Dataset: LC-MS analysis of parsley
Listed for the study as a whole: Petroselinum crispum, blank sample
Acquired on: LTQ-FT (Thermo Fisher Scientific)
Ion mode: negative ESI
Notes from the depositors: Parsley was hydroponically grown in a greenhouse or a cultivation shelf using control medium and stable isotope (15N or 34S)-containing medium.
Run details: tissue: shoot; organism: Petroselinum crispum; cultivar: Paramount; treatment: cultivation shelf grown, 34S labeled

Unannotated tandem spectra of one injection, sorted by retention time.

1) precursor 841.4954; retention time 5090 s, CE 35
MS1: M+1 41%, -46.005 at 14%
311.2700 / 9
379.0962 / 54
380.2065 / 6
397.3726 / 77
398.1281 / 26
416.0905 / 5
433.3914 / 9
457.4310 / 5
494.6994 / 7
530.4177 / 18
557.9220 / 12
564.6000 / 11
582.4212 / 12
591.3368 / 100
592.3531 / 76
609.4108 / 33
629.3126 / 23
647.3200 / 33
739.2650 / 5
756.5443 / 7
761.8469 / 5
781.4633 / 29
783.4319 / 21
797.7090 / 9
798.8577 / 15
805.6322 / 15
806.2908 / 8
824.5983 / 12

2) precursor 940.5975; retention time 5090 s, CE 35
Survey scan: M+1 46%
303.3379 / 45
398.3380 / 6
516.6522 / 17
599.6326 / 23
619.1760 / 16
645.9020 / 24
753.3323 / 100
808.5541 / 21
811.8578 / 20
832.3904 / 13
849.8936 / 19
896.7925 / 23
912.6407 / 22

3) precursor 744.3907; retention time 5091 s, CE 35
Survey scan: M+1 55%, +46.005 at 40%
255.2553 / 39
277.6948 / 27
281.2126 / 7
367.4272 / 10
415.4229 / 5
416.2322 / 19
465.0269 / 18
474.0789 / 2
476.3581 / 7
482.1508 / 5
483.2604 / 9
490.9767 / 23
506.4722 / 17
509.3421 / 100
510.4663 / 84
663.2173 / 5
681.4116 / 7
700.1562 / 27
702.3870 / 6
711.9072 / 4
726.3915 / 5
727.8774 / 4

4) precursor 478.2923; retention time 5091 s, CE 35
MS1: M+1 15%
281.2775 / 100

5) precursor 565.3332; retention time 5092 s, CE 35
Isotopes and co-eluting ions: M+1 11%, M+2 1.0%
504.3730 / 100
505.3845 / 46

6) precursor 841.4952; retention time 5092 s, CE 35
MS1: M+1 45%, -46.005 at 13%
249.3011 / 48
265.1370 / 11
277.3325 / 16
311.0094 / 22
357.3184 / 20
379.2299 / 20
382.2885 / 57
397.2651 / 75
398.1729 / 30
461.2146 / 19
609.4059 / 23
629.2783 / 15
647.4003 / 12
658.4482 / 79
709.3828 / 29
721.3015 / 25
721.9335 / 20
739.1725 / 36
755.1686 / 61
766.3508 / 15
779.5794 / 20
780.4647 / 38
797.4822 / 46
798.5248 / 41
805.3936 / 46
806.4803 / 38
824.5964 / 100
827.4882 / 49

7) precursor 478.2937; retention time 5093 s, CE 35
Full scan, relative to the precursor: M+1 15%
281.2932 / 100

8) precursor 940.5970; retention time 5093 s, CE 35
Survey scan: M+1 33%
371.9911 / 11
421.2428 / 12
686.0682 / 17
814.8827 / 44
832.2700 / 87
855.8705 / 31
862.7944 / 19
894.6096 / 100
897.0120 / 51
908.3353 / 55
922.8422 / 63
924.1699 / 62

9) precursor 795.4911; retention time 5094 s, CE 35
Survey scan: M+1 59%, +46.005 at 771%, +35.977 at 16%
234.9273 / 10
249.1792 / 9
253.1799 / 45
291.3391 / 17
309.3402 / 37
311.2626 / 7
327.2886 / 13
465.2250 / 5
485.5341 / 7
487.5507 / 4
505.1251 / 6
527.7635 / 5
545.3787 / 58
557.4839 / 5
563.4619 / 11
615.5050 / 7
619.4792 / 8
633.4761 / 55
651.4525 / 64
679.3057 / 4
691.9928 / 8
713.6961 / 9
731.1036 / 100
749.2382 / 70
749.9354 / 19
751.2073 / 7
763.5662 / 12
773.5392 / 13

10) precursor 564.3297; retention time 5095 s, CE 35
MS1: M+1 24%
504.3648 / 100

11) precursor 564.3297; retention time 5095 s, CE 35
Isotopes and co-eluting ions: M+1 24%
504.3738 / 100
505.3701 / 76

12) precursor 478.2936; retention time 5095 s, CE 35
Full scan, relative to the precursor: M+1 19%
281.2905 / 100

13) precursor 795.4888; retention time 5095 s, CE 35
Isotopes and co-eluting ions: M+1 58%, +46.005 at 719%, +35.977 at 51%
249.1244 / 15
253.2107 / 34
257.1124 / 3
291.2257 / 5
309.2913 / 28
407.3170 / 3
415.4103 / 3
484.9941 / 5
506.5090 / 6
539.4065 / 10
545.1885 / 55
559.5422 / 12
563.4912 / 12
633.4987 / 28
651.5701 / 3
663.5523 / 3
679.2697 / 5
689.3091 / 4
696.2775 / 2
716.9650 / 4
731.1440 / 100
731.7629 / 3
748.5895 / 3
749.5948 / 51
750.9456 / 7
768.7912 / 5
777.3946 / 20
778.1860 / 3

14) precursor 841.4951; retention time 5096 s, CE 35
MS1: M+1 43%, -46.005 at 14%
304.2462 / 39
307.9405 / 24
324.1827 / 65
366.3359 / 23
461.7193 / 11
537.4494 / 25
564.4998 / 20
584.4809 / 41
593.4738 / 31
611.1742 / 26
617.9603 / 30
629.9789 / 23
723.5556 / 55
740.9150 / 13
755.2166 / 7
771.5273 / 9
783.8059 / 36
785.1837 / 100
788.4580 / 7
797.6859 / 10
806.3808 / 30
824.5142 / 30
825.3584 / 53
834.1403 / 22

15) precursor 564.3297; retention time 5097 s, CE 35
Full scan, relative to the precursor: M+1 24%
504.3814 / 100

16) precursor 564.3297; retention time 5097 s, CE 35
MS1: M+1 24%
504.3906 / 60
505.3936 / 100

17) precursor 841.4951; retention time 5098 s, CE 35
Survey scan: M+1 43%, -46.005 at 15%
277.2229 / 15
279.1047 / 70
379.1971 / 18
398.4496 / 24
399.1545 / 86
417.4536 / 22
424.4044 / 33
489.5516 / 17
533.3873 / 25
592.7224 / 39
599.8279 / 56
628.5352 / 31
634.4613 / 60
647.7935 / 14
687.7589 / 35
712.7991 / 100
755.5023 / 31
759.2723 / 25
781.4225 / 30
785.4955 / 35
799.2725 / 75
806.0330 / 17
807.5953 / 80
825.2426 / 31
826.2560 / 11

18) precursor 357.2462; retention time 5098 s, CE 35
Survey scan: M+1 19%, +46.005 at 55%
229.1554 / 3
241.2860 / 3
243.1977 / 7
257.2486 / 2
258.9943 / 2
273.2492 / 2
283.3395 / 4
285.2505 / 6
313.3838 / 4
315.2203 / 4
323.2853 / 19
329.2786 / 3
339.2643 / 100
341.3528 / 10

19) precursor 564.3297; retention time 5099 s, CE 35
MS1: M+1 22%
504.3828 / 100

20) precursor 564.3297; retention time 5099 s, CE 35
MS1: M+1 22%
504.3930 / 11
505.5375 / 31
506.3735 / 100

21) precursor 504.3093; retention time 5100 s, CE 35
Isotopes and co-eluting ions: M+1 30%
224.0796 / 2
279.3138 / 100

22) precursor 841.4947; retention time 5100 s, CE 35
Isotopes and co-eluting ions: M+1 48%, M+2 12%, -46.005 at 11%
259.8964 / 12
269.2004 / 18
378.8434 / 100
391.1053 / 16
521.1179 / 83
563.8550 / 15
569.9938 / 24
611.4150 / 32
649.3372 / 51
659.8541 / 19
660.5099 / 86
693.5267 / 32
749.3912 / 33
763.3755 / 56
780.9496 / 36
785.4485 / 57
797.0578 / 88
798.9931 / 32
799.6390 / 43
807.8803 / 26
825.3867 / 55

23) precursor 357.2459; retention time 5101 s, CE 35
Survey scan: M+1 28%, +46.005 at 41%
173.1299 / 2
201.2213 / 3
229.0966 / 3
243.2000 / 5
257.1617 / 3
271.3169 / 4
273.1666 / 2
283.2737 / 3
285.3372 / 7
297.2157 / 3
311.2115 / 2
313.3177 / 4
315.1119 / 3
323.3267 / 21
339.2904 / 100
341.3356 / 11

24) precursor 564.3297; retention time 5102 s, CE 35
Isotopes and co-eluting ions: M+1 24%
504.3060 / 11
505.5427 / 33
506.3743 / 100

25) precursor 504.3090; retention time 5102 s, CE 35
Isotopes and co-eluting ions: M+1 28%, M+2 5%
224.1510 / 3
279.2827 / 100

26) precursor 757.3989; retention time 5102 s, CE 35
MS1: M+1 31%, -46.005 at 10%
309.3832 / 18
341.2909 / 19
347.0892 / 25
353.2113 / 15
410.0605 / 17
445.4866 / 43
470.4280 / 93
534.1288 / 33
571.5164 / 26
629.3954 / 56
658.5251 / 25
672.6882 / 23
683.4846 / 17
686.7836 / 19
693.2160 / 49
696.3751 / 39
697.0980 / 23
699.3437 / 41
702.8918 / 15
710.4734 / 9
738.7725 / 100

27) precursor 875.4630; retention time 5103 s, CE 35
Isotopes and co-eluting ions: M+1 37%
259.9838 / 41
279.3135 / 24
308.9302 / 30
355.1171 / 43
385.1084 / 46
530.3077 / 76
543.9478 / 16
581.6078 / 23
617.9813 / 28
704.5441 / 54
779.4802 / 49
785.2351 / 25
789.5946 / 16
790.4756 / 47
798.2238 / 9
805.4396 / 26
812.2985 / 13
817.4467 / 100
828.8356 / 74
829.6569 / 79
838.4614 / 30
846.4510 / 40

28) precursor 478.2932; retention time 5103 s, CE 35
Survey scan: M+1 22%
214.1307 / 2
281.3008 / 100
282.2455 / 41

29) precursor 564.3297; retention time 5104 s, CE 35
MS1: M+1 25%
504.3604 / 8
505.5064 / 31
506.3688 / 100

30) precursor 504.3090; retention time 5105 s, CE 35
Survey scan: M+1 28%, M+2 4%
279.2716 / 100

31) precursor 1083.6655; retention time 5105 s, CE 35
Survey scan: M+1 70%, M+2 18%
559.0917 / 74
564.3102 / 73
713.4081 / 100
907.3297 / 17
949.7408 / 54

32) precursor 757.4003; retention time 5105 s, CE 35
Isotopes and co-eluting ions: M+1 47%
238.1645 / 23
295.2719 / 37
419.1335 / 37
425.3568 / 29
426.8779 / 16
445.2382 / 29
625.1744 / 53
664.6255 / 27
673.2455 / 16
693.5003 / 36
695.5410 / 15
713.1624 / 75
713.9910 / 17
719.1345 / 36
721.5746 / 60
725.2068 / 70
730.2082 / 27
739.5999 / 100

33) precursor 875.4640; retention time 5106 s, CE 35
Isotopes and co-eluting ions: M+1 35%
475.3389 / 5
527.2986 / 8
534.8298 / 9
551.2441 / 35
581.3676 / 4
619.5721 / 13
627.4297 / 4
641.7933 / 5
642.5899 / 10
657.3257 / 5
686.2814 / 14
751.1907 / 4
762.9544 / 15
779.5995 / 16
788.9797 / 26
814.2687 / 17
815.3890 / 8
829.2597 / 100
831.8376 / 14
857.3140 / 37
859.4429 / 18
861.6805 / 4
869.1896 / 39

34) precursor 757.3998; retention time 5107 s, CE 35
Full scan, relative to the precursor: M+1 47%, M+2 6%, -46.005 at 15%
270.0972 / 17
289.2596 / 55
309.3603 / 44
321.2510 / 39
389.4521 / 22
423.1824 / 28
447.5007 / 43
458.5303 / 26
501.5168 / 26
507.5900 / 80
541.1491 / 16
599.1167 / 37
612.4363 / 41
621.4832 / 17
669.5616 / 10
673.7148 / 36
683.2920 / 100
692.9882 / 75
697.2960 / 11
698.7474 / 54
711.4904 / 17
718.7116 / 14
738.6575 / 10
740.4446 / 24

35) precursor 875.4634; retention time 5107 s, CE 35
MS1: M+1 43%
369.2357 / 7
379.3679 / 7
399.4872 / 6
487.0250 / 5
519.2557 / 20
527.8086 / 3
544.4443 / 7
551.4169 / 3
561.1188 / 12
563.2608 / 40
657.2604 / 11
675.4266 / 9
702.6634 / 20
707.1688 / 9
727.2405 / 6
729.4865 / 39
732.3688 / 19
759.5827 / 7
777.7805 / 8
829.1429 / 100
840.8369 / 4
843.5330 / 11
857.1739 / 20

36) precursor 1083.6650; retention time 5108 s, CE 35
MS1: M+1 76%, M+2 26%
564.3262 / 33
792.2651 / 45
831.8972 / 69
921.8571 / 100
1040.0365 / 72
1065.7595 / 28

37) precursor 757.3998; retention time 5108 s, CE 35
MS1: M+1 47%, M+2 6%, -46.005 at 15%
309.3676 / 57
363.3575 / 82
413.2328 / 40
426.0711 / 22
445.5142 / 60
463.8323 / 25
479.4247 / 85
483.5449 / 18
505.5602 / 18
538.9297 / 64
551.2077 / 26
572.3561 / 32
596.7992 / 63
666.5618 / 52
670.3254 / 55
674.3228 / 98
696.3059 / 56
698.2488 / 18
712.6002 / 61
714.0309 / 28
715.5731 / 96
736.0430 / 97
740.8149 / 100
741.7575 / 24

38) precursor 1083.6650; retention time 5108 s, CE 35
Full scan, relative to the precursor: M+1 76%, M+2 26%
504.3178 / 39
518.1562 / 27
754.4240 / 24
775.7760 / 100
868.1312 / 23
938.3436 / 31
1028.2209 / 17

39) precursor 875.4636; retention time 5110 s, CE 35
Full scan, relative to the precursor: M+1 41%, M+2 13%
339.2795 / 7
518.1772 / 18
522.2075 / 35
527.6307 / 36
528.3939 / 17
545.6634 / 11
546.3353 / 22
564.4296 / 16
594.4313 / 11
616.5922 / 17
658.2682 / 41
670.4861 / 23
703.0756 / 48
724.4222 / 15
746.5551 / 28
769.5578 / 8
779.7640 / 20
787.8707 / 10
806.8771 / 55
815.5612 / 37
829.3619 / 54
830.4640 / 100
832.6207 / 17
839.3681 / 16
849.1354 / 18
850.7807 / 13
858.7394 / 29
859.6881 / 28

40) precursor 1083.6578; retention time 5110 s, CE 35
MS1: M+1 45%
563.1164 / 39
805.2816 / 79
919.0958 / 100
997.4535 / 53
1065.0994 / 97
1067.9589 / 86

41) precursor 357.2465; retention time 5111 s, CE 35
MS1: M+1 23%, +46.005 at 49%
215.1863 / 3
229.1841 / 5
243.1083 / 3
257.3130 / 4
285.3008 / 5
299.3438 / 4
313.3293 / 4
323.2135 / 19
339.2498 / 100
341.3508 / 9

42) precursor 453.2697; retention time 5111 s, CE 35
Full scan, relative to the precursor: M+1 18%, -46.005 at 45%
255.3059 / 16
256.2834 / 11
407.4435 / 100
435.0470 / 5

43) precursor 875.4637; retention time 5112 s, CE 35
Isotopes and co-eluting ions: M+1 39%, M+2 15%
382.3344 / 2
546.2507 / 12
552.3396 / 7
580.5269 / 11
658.0540 / 3
691.6616 / 6
725.8018 / 11
728.9464 / 3
752.2293 / 9
754.2126 / 10
760.9696 / 4
761.8568 / 7
779.7755 / 10
788.6894 / 2
791.5861 / 16
794.7128 / 13
815.7584 / 11
829.8431 / 100
830.5523 / 12
833.4871 / 11
842.9804 / 4
858.8571 / 7

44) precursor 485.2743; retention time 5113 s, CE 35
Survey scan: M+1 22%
161.0611 / 10
277.3047 / 100
280.2271 / 27
293.0611 / 12
295.1259 / 30
298.8529 / 8
318.7363 / 39
319.3516 / 30
349.1706 / 29
371.3660 / 10
373.3079 / 19
378.9431 / 24
383.3811 / 6
384.3062 / 11
413.4778 / 22
421.6525 / 38
427.3413 / 9
428.0853 / 34
428.8160 / 25
429.5147 / 28
430.2995 / 11
439.1105 / 26
451.3312 / 11
453.4885 / 10
467.3607 / 23
469.4008 / 90
470.4195 / 70
471.4523 / 8

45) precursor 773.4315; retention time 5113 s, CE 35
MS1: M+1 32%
230.8399 / 14
280.1833 / 21
293.2217 / 14
349.2169 / 16
357.2517 / 10
358.1031 / 14
463.1807 / 78
471.1932 / 33
495.3516 / 9
534.9427 / 14
553.5464 / 24
573.3434 / 12
601.4760 / 10
635.3016 / 20
645.3215 / 24
689.4678 / 12
702.4702 / 56
711.2673 / 33
713.0704 / 10
726.4271 / 51
727.3651 / 66
729.5247 / 55
730.6629 / 17
734.9638 / 14
737.2968 / 89
754.6921 / 31
755.5899 / 100
756.2776 / 20

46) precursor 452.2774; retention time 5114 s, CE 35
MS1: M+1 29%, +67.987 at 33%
255.2742 / 27
407.3435 / 100
435.0356 / 6

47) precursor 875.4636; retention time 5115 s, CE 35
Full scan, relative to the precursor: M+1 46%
278.1632 / 10
387.1747 / 3
467.5425 / 7
527.3010 / 5
551.1851 / 5
552.4622 / 18
559.2812 / 17
583.4953 / 22
595.9572 / 24
657.4055 / 7
676.3596 / 6
717.6710 / 7
779.4555 / 3
789.7820 / 7
796.3774 / 7
815.8116 / 9
818.1553 / 6
829.8153 / 53
830.4571 / 100
832.8104 / 7
839.2987 / 5
839.9126 / 3
858.1976 / 10
858.8945 / 10
861.2294 / 9

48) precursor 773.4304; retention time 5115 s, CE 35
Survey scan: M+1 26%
311.2151 / 100
443.2218 / 53
461.1107 / 23
463.3658 / 47
489.5334 / 15
491.9063 / 19
497.4884 / 16
498.1539 / 15
551.3207 / 13
571.5421 / 49
645.2153 / 7
666.5223 / 31
668.9848 / 32
677.3917 / 65
685.4887 / 17
695.5273 / 46
697.3896 / 38
705.5008 / 30
708.8917 / 33
719.3329 / 10
720.8309 / 27
725.6857 / 10
727.6274 / 92
729.1525 / 41
735.2009 / 25
756.0444 / 74

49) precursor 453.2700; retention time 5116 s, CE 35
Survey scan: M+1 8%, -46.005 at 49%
255.2114 / 18
256.2845 / 8
407.3506 / 100
435.3382 / 4

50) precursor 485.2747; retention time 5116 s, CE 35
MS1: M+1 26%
211.2303 / 12
236.8394 / 8
249.2948 / 19
265.0301 / 10
277.3161 / 90
280.3377 / 29
319.3347 / 27
339.0897 / 18
343.3384 / 8
372.1526 / 7
378.9521 / 14
381.1619 / 21
396.3056 / 12
413.2744 / 10
417.1021 / 8
421.3331 / 22
422.6750 / 23
427.9770 / 26
429.2475 / 73
439.1176 / 98
440.9441 / 17
441.8961 / 16
448.2166 / 8
453.4879 / 7
467.4689 / 72
469.3698 / 100
470.4510 / 91
471.3707 / 25

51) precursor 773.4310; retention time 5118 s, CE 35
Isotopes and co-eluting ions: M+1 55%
277.3388 / 24
279.0138 / 17
284.2129 / 11
311.3563 / 17
313.1316 / 10
413.5020 / 27
423.3082 / 24
429.2850 / 11
463.4026 / 30
529.5350 / 32
536.7441 / 38
597.4069 / 35
659.1350 / 13
663.8640 / 14
685.8110 / 22
689.3817 / 37
693.1710 / 24
713.4760 / 100
727.2964 / 9
744.9976 / 21
755.5234 / 60
